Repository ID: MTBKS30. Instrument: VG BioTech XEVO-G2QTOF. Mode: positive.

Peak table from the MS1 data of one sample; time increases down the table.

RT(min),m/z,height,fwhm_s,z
4.67,139.988,1.4e2,2,-
4.68,125.095,2.5e2,1,-
4.68,595.170,1.6e2,3,-
4.68,153.130,1.6e2,1,-
4.68,148.059,1.2e2,1,-
4.68,199.988,1.7e2,2,-
4.68,130.048,1.3e2,3,-
4.68,171.099,1.2e2,2,-
4.69,156.990,1.7e2,2,-
4.69,181.120,1.4e2,3,-
4.69,171.992,2.4e2,3,-
4.69,139.109,1.7e2,2,-
4.69,235.133,1.4e2,1,-
4.69,141.959,1.9e2,1,-
4.69,195.136,1.7e2,1,-
4.69,113.964,1.6e2,2,-
4.69,407.275,1.5e2,2,-
4.69,182.983,1.4e2,2,-
4.69,98.984,1.3e2,1,-
4.69,141.094,1.2e2,4,-
4.69,154.987,2.2e2,2,-
4.69,423.291,1.7e2,1,-
4.69,225.152,1.2e2,1,-
4.70,202.952,1.5e2,3,-
4.70,457.203,2.2e2,1,-
4.70,267.175,1.3e2,1,-
4.70,737.328,1.9e2,2,-
4.70,449.113,1.6e2,1,-
4.70,567.225,2.2e2,2,-
4.71,453.255,2.3e2,1,-
4.71,327.227,1.5e2,2,-
4.71,171.105,1.3e2,2,-
4.71,287.057,1.3e2,3,-
4.71,143.068,1.7e2,3,-
4.71,199.988,1.5e2,5,-
4.71,139.076,1.4e2,2,-
4.71,345.239,1.2e2,2,-
4.71,737.342,2.4e2,2,-
4.71,308.089,1.8e2,4,-
4.71,181.122,1.5e2,2,-
4.72,169.085,2.2e2,2,-
4.72,552.227,1.7e2,1,-
4.72,209.160,1.3e2,2,-
4.72,149.929,1.5e2,1,-
4.72,365.142,2.8e2,4,-
4.72,738.344,1.4e2,2,-
4.73,197.113,1.6e2,2,-
4.73,495.167,1.4e2,2,-
4.73,165.124,1.2e2,1,-
4.73,182.986,2.2e2,2,-
4.73,275.088,1.7e2,3,-
4.73,592.290,1.6e2,1,-
4.73,552.250,1.3e2,1,-
4.73,211.132,1.6e2,4,-
4.73,267.175,1.2e2,1,-
4.74,125.092,2.3e2,2,-
4.74,574.283,1.6e2,2,-
4.74,195.136,1.5e2,1,-
4.74,421.182,1.3e2,1,-
4.74,113.962,1.4e2,2,-
4.74,147.933,1.3e2,2,-
4.74,123.118,1.3e2,1,-
4.74,453.249,1.2e2,1,-
4.74,133.101,3.2e2,2,-
4.74,186.955,3.0e2,5,-
4.74,209.153,2.8e2,3,-
4.74,143.106,1.5e2,1,-
4.74,496.163,1.4e2,1,-
4.74,551.243,3.4e2,3,-
4.74,169.083,2.6e2,1,-
4.75,112.018,3.8e2,3,-
4.75,133.103,1.6e2,2,-
4.75,102.034,1.5e2,3,-
4.75,308.095,1.3e2,3,-
4.75,407.256,1.8e2,3,-
4.75,567.225,1.3e2,3,-
4.78,128.951,3.0e2,4,-
4.78,592.296,1.6e2,2,-
4.78,648.208,1.6e2,2,-
4.78,427.163,3.5e2,2,-
4.78,611.307,1.4e2,1,-
4.79,425.297,1.8e2,3,-
4.79,158.005,1.4e2,3,-
4.79,435.257,3.5e2,2,-
4.79,454.276,2.2e2,1,-
4.79,625.218,2.2e2,1,-
4.79,219.136,2.0e2,1,-
4.79,425.266,2.2e2,3,-
4.79,609.299,2.1e2,2,-
4.79,215.126,2.0e2,1,-
4.79,285.184,1.9e2,2,-
4.79,163.040,1.9e2,6,-
4.79,459.276,1.6e2,2,-
4.79,423.292,1.6e2,1,-
4.80,590.289,2.5e2,3,-
4.80,625.190,1.4e2,2,-
4.80,111.041,1.2e2,2,-
4.80,489.290,3.2e2,2,-
4.80,141.090,2.9e2,1,-
4.80,151.074,2.9e2,2,-
4.80,610.299,2.7e2,2,-
4.80,590.276,2.4e2,4,-
4.80,422.199,1.4e2,1,-
4.81,151.077,3.5e2,2,-
4.81,123.080,2.2e2,1,-
4.81,609.290,1.8e2,4,-
4.81,610.322,1.3e2,4,-
4.81,608.267,1.2e2,3,-
4.81,239.180,1.2e2,3,-
4.81,187.097,3.9e2,3,-
4.81,438.184,3.3e2,2,-
4.81,130.962,1.4e2,2,-
4.81,127.112,1.4e2,4,-
4.81,197.118,1.4e2,5,-
4.81,608.300,2.2e2,2,-
4.81,457.200,1.8e2,3,-
4.81,153.126,1.3e2,3,-
4.81,127.038,1.2e2,7,-
4.81,607.269,1.2e2,2,-
4.81,490.287,1.2e2,2,-
4.82,624.268,2.2e2,1,-
4.82,453.276,2.2e2,1,-
4.83,570.242,2.4e2,2,-
4.83,441.298,2.2e2,4,-
4.83,299.169,1.7e2,2,-
4.83,405.279,1.3e2,3,-
4.83,459.302,1.2e2,2,1
4.83,153.131,1.9e2,1,-
4.83,158.001,1.8e2,3,-
4.83,309.215,1.3e2,2,-
4.83,130.050,1.2e2,4,-
4.84,624.284,2.5e2,2,-
4.84,143.103,1.4e2,2,-
4.84,130.005,1.3e2,2,-
4.84,191.142,3.4e2,1,-
4.84,439.197,2.7e2,1,-
4.84,327.226,1.9e2,3,-
4.84,567.219,1.8e2,4,-
4.84,111.521,1.3e2,1,-
4.84,611.159,1.2e2,1,-
4.84,245.112,2.9e2,3,-
4.84,182.983,1.7e2,2,-
4.84,308.092,1.4e2,1,-
4.85,453.268,1.5e2,1,-
4.85,184.985,1.4e2,4,-
4.85,551.214,1.4e2,4,-
4.85,457.215,2.4e2,1,-
4.85,197.117,1.7e2,3,-
4.85,151.094,1.7e2,3,-
4.85,154.991,1.5e2,2,-
4.85,551.227,1.9e2,2,-
4.85,423.297,1.7e2,3,-
4.86,245.117,3.1e2,2,-
4.86,191.144,2.9e2,2,-
4.86,112.021,2.0e2,2,-
4.86,112.518,1.2e2,2,-
4.87,603.348,1.5e2,4,-
4.87,133.102,1.3e2,3,-
4.87,610.313,1.2e2,4,-
4.87,610.291,1.2e2,3,-
4.87,186.954,2.4e2,3,-
4.87,171.989,1.4e2,3,-
4.87,835.303,1.3e2,3,-
4.87,209.150,1.2e2,7,-
4.88,236.142,1.8e2,2,-
4.88,594.301,1.3e2,4,-
4.88,154.966,1.2e2,3,-
4.89,504.279,1.6e2,5,1
4.89,608.294,1.3e2,2,-
4.89,549.208,1.2e2,2,-
4.89,119.085,2.4e2,3,-
4.89,504.290,2.4e2,3,-
4.89,125.093,2.2e2,3,-
4.90,792.338,3.1e2,3,-
4.90,551.235,1.4e2,3,-
4.91,308.092,1.4e2,3,-
4.91,111.521,1.7e2,3,-
4.91,433.115,1.9e2,1,-
4.91,211.134,1.5e2,5,-
4.91,153.133,1.2e2,3,-
4.92,327.238,3.3e2,1,1
4.92,211.164,3.2e2,3,-
4.92,484.277,1.2e2,3,-
4.92,163.037,4.0e2,3,-
4.92,112.018,2.5e2,3,-
4.92,287.056,2.0e2,3,-
4.92,778.363,1.4e2,5,-
4.92,425.161,1.3e2,3,-
4.92,549.232,1.3e2,2,-
4.92,549.211,2.6e2,2,-
4.92,624.251,2.4e2,1,-
4.92,195.139,1.6e2,2,-
4.92,309.231,1.4e2,4,-
4.92,547.204,1.4e2,3,-
4.93,309.218,1.7e2,4,-
4.93,469.255,1.6e2,3,-
4.93,169.121,1.4e2,4,-
4.95,125.097,2.1e2,2,-
4.95,89.506,1.5e2,3,-
4.95,181.124,1.3e2,3,-
4.95,102.034,1.5e2,2,-
4.96,794.339,3.1e2,3,-
4.96,128.951,1.9e2,3,-
4.96,171.993,2.3e2,5,-
4.96,636.298,1.8e2,3,-
4.97,406.285,2.1e2,3,-
4.97,795.372,1.9e2,3,-
4.97,793.354,1.4e2,5,-
4.97,606.242,1.2e2,3,-
4.98,420.184,2.8e2,3,-
4.98,608.277,2.2e2,3,-
4.98,251.176,1.6e2,5,-
4.98,812.376,1.6e2,6,-
4.98,737.342,1.2e2,4,-
4.99,425.265,3.1e2,3,1
4.99,378.660,2.6e2,4,-
4.99,607.265,2.3e2,3,-
4.99,840.345,1.2e2,3,-
5.00,459.311,3.5e2,4,-
5.00,807.409,2.9e2,2,-
5.00,455.280,2.2e2,3,-
5.00,299.236,1.5e2,3,-
5.00,187.058,2.3e2,2,-
5.00,309.225,2.2e2,3,-
5.00,366.149,1.7e2,3,-
5.00,454.267,1.6e2,3,-
5.01,438.201,3.8e2,1,-
5.01,153.126,2.2e2,8,-
5.01,839.322,1.8e2,1,-
5.01,535.214,1.8e2,3,-
5.01,442.316,1.7e2,2,-
5.02,509.171,1.7e2,4,-
5.02,867.426,1.6e2,2,-
5.02,251.182,1.4e2,3,-
5.02,645.381,1.3e2,2,-
5.02,553.244,2.5e2,3,-
5.02,409.273,1.6e2,3,-
5.02,187.065,1.2e2,1,-
5.02,130.970,1.2e2,2,-
5.02,811.334,1.6e2,1,-
5.02,811.373,1.3e2,2,-
5.02,149.929,1.2e2,1,-
5.03,127.039,3.1e2,1,-
5.03,205.071,2.7e2,2,-
5.03,147.927,1.6e2,2,-
5.03,153.132,1.3e2,4,-
5.03,567.233,3.0e2,5,-
5.03,158.001,2.2e2,4,-
5.03,549.217,2.2e2,5,-
5.03,424.291,2.0e2,2,-
5.03,536.251,1.6e2,2,-
5.03,437.255,1.5e2,1,-
5.03,211.166,1.4e2,2,-
5.03,608.306,1.2e2,2,-
5.03,800.405,1.2e2,2,-
5.03,421.266,1.4e2,1,-
5.03,184.988,1.2e2,4,-
5.03,171.154,2.1e2,2,-
5.03,141.956,1.2e2,2,-
5.04,169.977,3.6e2,2,-
5.04,171.145,2.3e2,3,-
5.04,455.269,1.3e2,2,-
5.04,407.257,1.2e2,2,-
5.04,110.023,1.4e2,1,-
5.04,155.107,2.0e2,1,-
5.04,171.994,1.6e2,2,-
5.04,199.987,1.2e2,2,-
5.05,647.307,3.2e2,2,-
5.05,327.225,2.2e2,1,-
5.05,583.213,1.6e2,3,-
5.05,569.222,1.6e2,1,-
5.05,123.081,1.4e2,1,-
5.05,665.306,2.0e2,4,1
5.05,404.189,1.5e2,3,-
5.05,130.966,3.3e2,5,-
5.06,154.986,1.3e2,3,-
5.06,609.302,1.3e2,2,-
5.06,110.020,3.3e2,3,-
5.06,218.119,2.4e2,1,-
5.06,665.316,2.4e2,2,-
5.06,569.244,1.9e2,2,-
5.06,583.229,1.8e2,3,-
5.06,139.111,1.3e2,2,-
5.06,135.117,1.3e2,1,-
5.06,535.233,2.8e2,1,1
5.07,592.297,2.5e2,2,-
5.07,568.230,1.3e2,6,-
5.07,552.232,2.3e2,2,-
5.07,551.218,3.0e2,3,-
5.07,381.144,1.4e2,6,-
5.07,423.280,1.3e2,4,-
5.07,177.053,1.2e2,2,-
5.08,381.137,2.2e2,4,-
5.08,740.346,1.5e2,2,-
5.08,453.258,1.4e2,2,-
5.08,569.231,2.6e2,1,-
5.08,381.129,2.4e2,2,-
5.08,608.277,2.0e2,2,-
5.08,365.141,1.5e2,2,-
5.08,158.005,1.2e2,4,-
5.09,569.251,1.5e2,3,-
5.09,567.226,3.9e2,5,-
5.09,552.226,1.7e2,3,-
5.09,435.248,3.1e2,4,-
5.09,469.257,1.3e2,4,-
5.10,148.060,1.2e2,2,-
5.10,169.976,3.6e2,8,-
5.10,127.040,1.3e2,4,-
5.12,90.505,1.6e2,3,-
5.12,169.123,1.5e2,6,-
5.12,143.108,1.4e2,3,-
5.13,237.127,2.3e2,4,-
5.13,182.984,1.3e2,3,-
5.13,254.148,3.6e2,3,-
5.13,128.948,2.3e2,2,-
5.13,171.990,1.4e2,3,-
5.13,186.954,4.0e2,5,-
5.13,423.302,2.2e2,1,-
5.13,139.109,1.6e2,1,-
5.13,130.008,1.2e2,4,-
5.14,188.957,1.2e2,3,-
5.14,225.149,3.1e2,3,-
5.14,110.021,2.7e2,1,-
5.14,184.981,1.6e2,1,-
5.14,459.315,1.4e2,1,-
5.14,128.951,3.2e2,8,-
5.14,195.141,2.0e2,4,-
5.14,199.989,1.7e2,5,-
5.14,525.365,1.3e2,2,-
5.15,156.966,1.5e2,1,-
5.15,163.038,1.5e2,8,-
5.15,441.317,1.5e2,1,-
5.15,698.412,3.1e2,1,-
5.15,171.993,1.6e2,2,-
5.15,153.124,1.6e2,2,-
5.15,209.151,1.4e2,2,-
5.16,441.295,2.9e2,2,-
5.16,345.303,2.2e2,1,-
5.16,677.297,1.8e2,1,-
5.16,147.933,1.6e2,1,-
5.16,459.306,1.6e2,2,-
5.16,141.983,1.3e2,1,-
5.16,186.957,3.1e2,1,-
5.16,443.271,1.7e2,2,-
5.16,459.316,1.3e2,1,-
5.16,303.134,1.2e2,2,-
5.16,365.136,3.0e2,2,-
5.16,677.272,2.2e2,1,-
5.16,182.984,1.8e2,2,-
5.16,365.153,1.7e2,1,-
5.17,130.966,3.8e2,4,-
5.17,441.303,1.9e2,2,-
5.17,195.140,1.6e2,2,-
5.18,139.112,2.0e2,2,-
5.18,184.983,2.0e2,1,-
5.18,576.304,1.7e2,3,-
5.18,186.980,1.4e2,1,-
5.18,509.179,2.3e2,2,-
5.18,365.129,1.7e2,1,-
5.18,111.519,1.5e2,3,-
5.19,169.978,3.8e2,3,-
5.19,572.263,3.1e2,5,1
5.19,308.089,1.2e2,3,-
5.19,158.003,1.9e2,4,-
5.19,102.033,1.3e2,6,-
5.19,139.988,1.2e2,2,-
5.20,171.992,1.7e2,2,-
5.20,154.991,1.5e2,3,-
5.20,130.053,1.3e2,2,-
5.20,182.984,2.5e2,1,-
5.20,195.990,1.2e2,1,-
5.20,111.523,1.9e2,1,-
5.20,171.149,1.9e2,1,-
5.21,153.130,1.7e2,4,-
5.21,199.986,1.2e2,4,-
5.21,112.018,3.3e2,8,-
5.21,225.144,1.5e2,6,-
5.21,163.040,1.5e2,8,-
5.21,213.152,1.2e2,3,-
5.23,89.506,1.3e2,9,-
5.24,522.308,1.9e2,2,-
5.24,487.261,1.4e2,6,-
5.25,469.256,3.4e2,3,-
5.27,550.344,1.5e2,6,-
5.27,406.130,1.2e2,6,-
5.30,453.256,1.3e2,6,-
5.32,423.250,1.6e2,5,-
5.33,265.163,2.6e2,3,-
5.33,623.188,2.2e2,3,-
5.33,610.288,1.3e2,3,-
5.35,415.223,3.4e2,3,-
5.35,1070.486,1.7e2,3,-
5.36,485.250,3.0e2,4,-
5.36,469.263,2.9e2,5,-
5.36,112.015,2.8e2,6,-
5.37,565.221,2.6e2,5,-
5.37,548.203,2.0e2,5,-
5.37,720.321,2.0e2,4,-
5.37,452.240,1.6e2,4,-
5.37,487.268,1.6e2,5,-
